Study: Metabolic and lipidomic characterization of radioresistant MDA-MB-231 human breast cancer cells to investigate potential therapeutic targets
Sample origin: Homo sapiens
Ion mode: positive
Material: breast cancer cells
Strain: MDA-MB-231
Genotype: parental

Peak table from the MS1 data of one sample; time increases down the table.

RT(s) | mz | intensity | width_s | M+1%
41 | 1014.9 | 2.5e4 | 2 | 48
41 | 834.2 | 2.4e4 | 15 | -
41 | 531.8 | 2.3e4 | 2 | -
41 | 1035.0 | 2.3e4 | 4 | -
41 | 797.2 | 1.9e4 | 1 | -
41 | 773.7 | 1.8e4 | 3 | -
41 | 616.7 | 1.8e4 | 9 | -
41 | 599.1 | 1.6e4 | 2 | -
41 | 592.1 | 1.9e4 | 6 | -
41 | 1027.0 | 1.8e4 | 3 | -
41 | 670.8 | 1.8e4 | 3 | -
41 | 1057.3 | 1.6e4 | 2 | -
41 | 782.7 | 3.4e4 | 2 | -
41 | 747.7 | 2.3e4 | 2 | -
41 | 624.9 | 2.2e4 | 2 | -
41 | 671.7 | 1.8e4 | 4 | -
41 | 809.5 | 2.6e4 | 12 | -
41 | 735.6 | 2.3e4 | 5 | -
41 | 813.2 | 1.8e4 | 1 | -
41 | 705.4 | 1.7e4 | 5 | -
41 | 592.6 | 2.9e4 | 8 | -
41 | 562.7 | 2.7e4 | 2 | -
41 | 796.6 | 2.6e4 | 19 | -
41 | 897.2 | 2.2e4 | 5 | -
41 | 615.1 | 1.9e4 | 5 | -
41 | 1042.0 | 1.8e4 | 11 | -
41 | 1129.5 | 1.8e4 | 3 | -
41 | 608.8 | 2.7e4 | 11 | -
41 | 821.1 | 2.6e4 | 3 | 60
41 | 596.0 | 2.2e4 | 9 | -
41 | 625.0 | 2.2e4 | 14 | -
41 | 686.1 | 2.1e4 | 3 | -
41 | 777.3 | 1.6e4 | 9 | -
41 | 721.3 | 2.7e4 | 8 | -
41 | 757.8 | 2.0e4 | 5 | -
42 | 732.1 | 3.4e4 | 2 | -
42 | 532.2 | 3.4e4 | 7 | -
42 | 746.5 | 3.4e4 | 4 | -
42 | 985.4 | 2.4e4 | 11 | -
42 | 1014.6 | 2.3e4 | 2 | -
